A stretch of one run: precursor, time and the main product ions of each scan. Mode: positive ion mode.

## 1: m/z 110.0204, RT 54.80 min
#mass/charge	rel. int.
68.994	22
69.045	73
72.938	34
77.999	574
87.004	999
90.948	29
96.009	45
110.020	45

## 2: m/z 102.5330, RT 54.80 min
#mass/charge	rel. int.
56.965	999
58.066	28
59.061	83
61.008	39
70.013	414
74.097	26
79.018	282
88.023	40

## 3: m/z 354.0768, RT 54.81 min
#mass/charge	rel. int.
62.982	149
64.978	26
104.009	106
104.992	219
132.987	896
144.040	28
146.019	103
172.035	53
216.023	155
226.068	95
244.078	342
313.130	23
336.065	236
354.076	999

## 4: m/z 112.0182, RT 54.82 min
#mass/charge	rel. int.
69.045	66
70.066	28
79.997	117
84.081	25
88.004	53
89.002	999
94.040	23
95.024	202
98.007	198
100.014	21
112.018	59

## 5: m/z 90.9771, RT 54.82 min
#mass/charge	rel. int.
65.039	190
73.085	999

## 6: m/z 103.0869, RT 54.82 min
#mass/charge	rel. int.
56.965	467
58.961	99
59.007	43
59.061	999
60.045	28
70.013	90
71.011	34
79.018	118
80.016	36
80.035	26
85.076	40
86.060	37
100.025	24
103.087	29

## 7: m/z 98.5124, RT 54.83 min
#mass/charge	rel. int.
54.034	41
55.055	37
56.050	140
56.965	999
57.045	113
58.029	57
58.066	59
70.066	130
71.061	42
81.045	106
82.029	21
82.066	91

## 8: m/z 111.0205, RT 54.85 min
#mass/charge	rel. int.
56.965	68
60.045	35
78.999	165
79.018	48
83.061	23
88.005	999
97.010	206
111.020	44

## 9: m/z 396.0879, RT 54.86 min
#mass/charge	rel. int.
62.982	190
64.978	27
104.009	85
104.993	326
132.987	99
144.039	94
172.035	81
216.024	330
268.079	24
286.090	57
336.066	999
396.086	495

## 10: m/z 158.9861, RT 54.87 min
#mass/charge	rel. int.
56.965	99
58.961	363
76.928	88
76.933	514
90.977	367
94.944	148
97.992	449
115.047	116
116.002	311
117.960	999
117.998	100
134.012	103
135.970	136
136.008	141

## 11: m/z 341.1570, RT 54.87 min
#mass/charge	rel. int.
56.965	14
64.978	44
71.948	10
93.070	14
179.167	12
195.042	13
195.061	20
213.073	90
237.109	145
299.107	23
341.156	999

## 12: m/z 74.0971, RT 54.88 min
#mass/charge	rel. int.
56.050	426
57.034	167
57.045	37
57.071	10
70.066	10
74.097	999

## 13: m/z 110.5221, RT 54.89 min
#mass/charge	rel. int.
56.965	61
60.045	40
69.045	57
72.938	31
77.999	284
78.999	115
79.018	54
83.061	34
87.004	512
88.005	999
90.948	23
97.010	200

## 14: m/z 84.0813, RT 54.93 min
#mass/charge	rel. int.
55.055	16
56.050	240
57.054	14
67.055	21
69.058	6
82.065	6
84.081	999

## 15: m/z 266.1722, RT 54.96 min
#mass/charge	rel. int.
56.965	67
64.978	45
69.071	28
197.218	27
219.778	30
225.043	42
243.053	62
243.089	60
266.173	999

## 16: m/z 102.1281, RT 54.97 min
#mass/charge	rel. int.
56.965	999
60.081	35
61.008	72
70.013	404
79.018	412
88.023	56
102.128	150

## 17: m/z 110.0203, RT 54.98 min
#mass/charge	rel. int.
69.045	61
72.938	33
77.999	562
87.004	999
90.948	36
96.010	41
110.020	41

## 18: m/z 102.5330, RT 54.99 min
#mass/charge	rel. int.
56.965	999
59.061	80
60.082	21
61.008	42
70.013	361
74.097	40
79.018	360
88.023	35

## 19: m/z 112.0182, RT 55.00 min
#mass/charge	rel. int.
68.008	20
69.045	77
70.066	33
79.997	97
88.005	52
89.002	999
94.040	29
95.024	220
98.007	212
112.018	55

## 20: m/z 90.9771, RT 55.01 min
#mass/charge	rel. int.
65.039	218
73.084	999

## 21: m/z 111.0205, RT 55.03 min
#mass/charge	rel. int.
56.965	66
60.045	45
69.880	39
78.999	122
79.018	57
88.005	999
97.010	212
111.020	35

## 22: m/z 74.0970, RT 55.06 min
#mass/charge	rel. int.
56.050	389
57.034	157
57.045	38
57.071	11
70.066	11
74.097	999

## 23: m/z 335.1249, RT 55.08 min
#mass/charge	rel. int.
62.982	47
64.978	179
91.055	52
118.984	36
162.941	50
198.913	57
266.899	96
335.123	999

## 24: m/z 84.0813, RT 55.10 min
#mass/charge	rel. int.
55.055	19
56.050	244
57.053	13
67.055	23
84.081	999

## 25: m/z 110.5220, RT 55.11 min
#mass/charge	rel. int.
56.965	53
60.045	34
69.045	61
72.938	35
77.999	280
78.999	117
79.018	50
83.061	35
87.004	450
88.005	999
90.948	23
96.010	24
97.010	184

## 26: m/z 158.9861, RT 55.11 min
#mass/charge	rel. int.
56.965	104
58.961	394
76.933	507
90.977	397
94.944	157
97.992	539
115.047	104
116.002	375
117.960	999
117.998	107
134.012	128
135.970	106
136.008	141
158.986	143

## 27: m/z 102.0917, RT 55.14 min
#mass/charge	rel. int.
56.965	999
61.008	102
70.013	403
79.018	479
88.024	100
102.092	69

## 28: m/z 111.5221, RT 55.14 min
#mass/charge	rel. int.
56.965	82
60.045	41
68.008	42
69.045	41
70.066	60
70.080	70
78.999	126
79.018	47
79.997	64
88.005	999
89.002	527
95.024	148
97.010	208
98.008	116

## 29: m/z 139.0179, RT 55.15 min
#mass/charge	rel. int.
56.965	999
97.992	185
121.040	110
121.076	59

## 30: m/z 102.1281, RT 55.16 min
#mass/charge	rel. int.
56.965	999
58.066	21
61.008	78
70.013	438
72.081	20
74.097	37
79.018	499
88.024	62
102.128	150

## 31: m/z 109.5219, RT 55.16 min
#mass/charge	rel. int.
68.050	21
69.045	87
72.938	43
77.002	25
77.999	533
82.066	21
86.007	28
87.004	999
90.948	25
96.010	28
98.014	21

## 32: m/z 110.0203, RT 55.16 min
#mass/charge	rel. int.
69.045	68
72.938	32
77.999	587
87.004	999
90.948	42
96.010	38
110.020	45

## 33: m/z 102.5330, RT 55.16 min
#mass/charge	rel. int.
56.965	999
59.061	105
60.081	37
61.008	81
70.013	265
74.097	27
79.018	350
88.024	25

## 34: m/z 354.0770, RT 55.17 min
#mass/charge	rel. int.
56.965	21
62.982	164
64.978	56
72.081	22
104.009	95
104.993	186
132.987	793
146.019	81
172.035	61
216.024	144
226.068	84
244.078	357
336.066	226
354.076	999

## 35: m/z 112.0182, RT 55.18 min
#mass/charge	rel. int.
56.965	20
69.045	82
70.066	32
79.997	97
84.081	25
88.005	56
89.002	999
94.040	36
95.024	219
95.061	25
98.008	241
112.018	79

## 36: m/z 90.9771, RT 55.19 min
#mass/charge	rel. int.
65.039	155
73.085	999

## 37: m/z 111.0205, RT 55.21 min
#mass/charge	rel. int.
56.965	61
60.045	32
70.066	23
78.999	153
79.018	45
83.061	28
87.005	22
88.005	999
97.010	234
111.020	35

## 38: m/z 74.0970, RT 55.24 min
#mass/charge	rel. int.
56.050	405
57.034	157
57.045	37
57.070	11
70.066	11
74.097	999

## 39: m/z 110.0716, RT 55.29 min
#mass/charge	rel. int.
68.994	24
69.045	76
72.937	43
77.999	541
87.004	999
90.948	30
96.009	40
99.014	21
110.071	417

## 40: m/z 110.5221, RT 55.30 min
#mass/charge	rel. int.
56.965	63
60.045	36
69.045	48
72.938	34
77.999	297
78.999	156
79.018	61
83.061	30
87.004	519
88.005	999
90.948	25
97.010	205
99.014	21

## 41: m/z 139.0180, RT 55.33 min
#mass/charge	rel. int.
56.965	999
97.991	112
111.091	29
121.040	114
121.076	30

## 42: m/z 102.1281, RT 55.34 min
#mass/charge	rel. int.
56.965	999
61.008	120
70.013	434
79.018	430
88.023	82
102.128	175

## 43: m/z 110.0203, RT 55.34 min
#mass/charge	rel. int.
69.045	51
72.938	45
77.999	606
87.004	999
90.948	28
96.010	51
99.014	22
110.020	39

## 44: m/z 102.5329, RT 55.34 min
#mass/charge	rel. int.
56.965	999
59.061	60
61.008	35
70.013	332
74.097	34
79.018	352
88.023	75

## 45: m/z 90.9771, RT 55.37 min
#mass/charge	rel. int.
65.039	115
73.035	87
73.039	94
73.085	999

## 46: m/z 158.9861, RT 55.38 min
#mass/charge	rel. int.
56.965	141
58.961	339
76.933	558
90.977	422
94.944	135
97.992	485
115.047	100
116.002	384
117.959	999
117.997	98
134.012	115
135.970	126
136.008	135
158.986	126

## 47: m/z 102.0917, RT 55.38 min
#mass/charge	rel. int.
56.965	999
60.081	33
61.008	85
70.013	410
79.018	418
88.023	68
102.092	44

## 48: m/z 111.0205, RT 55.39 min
#mass/charge	rel. int.
56.965	63
60.045	31
78.999	200
79.018	46
83.061	27
88.005	999
97.010	190
111.021	39

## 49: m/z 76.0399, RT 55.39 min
#mass/charge	rel. int.
58.029	126
58.066	999
59.037	927
59.074	20
76.040	935

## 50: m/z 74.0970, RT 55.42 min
#mass/charge	rel. int.
56.050	418
57.034	156
57.045	35
57.070	10
70.066	9
74.097	999

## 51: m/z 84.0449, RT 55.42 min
#mass/charge	rel. int.
55.055	53
56.050	696
57.054	39
67.055	64
69.058	19
82.066	25
84.045	999

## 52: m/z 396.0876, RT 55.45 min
#mass/charge	rel. int.
62.982	197
64.978	23
104.009	106
104.992	356
132.987	116
144.039	61
172.034	76
216.024	337
286.089	30
336.066	999
396.086	488

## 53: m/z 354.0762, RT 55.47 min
#mass/charge	rel. int.
62.982	109
64.978	27
104.008	80
104.992	200
132.987	755
144.039	53
146.019	124
172.034	32
216.024	136
226.068	67
231.123	17
244.078	340
336.066	239
354.076	999

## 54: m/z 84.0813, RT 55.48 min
#mass/charge	rel. int.
55.055	17
56.050	223
57.054	12
67.055	17
69.058	6
82.066	6
84.081	999

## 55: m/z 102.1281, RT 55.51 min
#mass/charge	rel. int.
56.965	999
61.008	69
70.013	430
79.018	418
88.023	70
102.128	171

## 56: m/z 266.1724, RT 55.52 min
#mass/charge	rel. int.
56.965	139
92.109	23
131.097	23
134.033	33
136.062	33
243.055	42
243.090	41
261.982	24
266.172	999

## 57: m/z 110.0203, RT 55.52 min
#mass/charge	rel. int.
68.994	20
69.045	73
72.938	42
77.999	511
87.004	999
90.948	27
96.010	34
110.020	43

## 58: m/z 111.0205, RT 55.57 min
#mass/charge	rel. int.
56.965	66
60.045	43
78.999	137
79.018	50
83.061	25
87.005	27
88.005	999
97.010	213
111.020	47

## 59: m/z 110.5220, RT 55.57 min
#mass/charge	rel. int.
56.965	65
60.045	41
69.045	53
72.938	25
77.999	264
78.999	125
79.018	50
83.061	32
87.004	508
88.005	999
90.948	21
96.009	21
97.010	180

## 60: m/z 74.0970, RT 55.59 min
#mass/charge	rel. int.
56.050	418
57.034	164
57.045	40
57.070	9
70.066	12
74.097	999

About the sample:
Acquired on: Q Exactive Plus
Study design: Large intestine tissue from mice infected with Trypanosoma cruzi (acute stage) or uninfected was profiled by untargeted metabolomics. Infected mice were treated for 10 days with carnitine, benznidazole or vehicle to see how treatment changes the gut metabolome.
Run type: blank
Method: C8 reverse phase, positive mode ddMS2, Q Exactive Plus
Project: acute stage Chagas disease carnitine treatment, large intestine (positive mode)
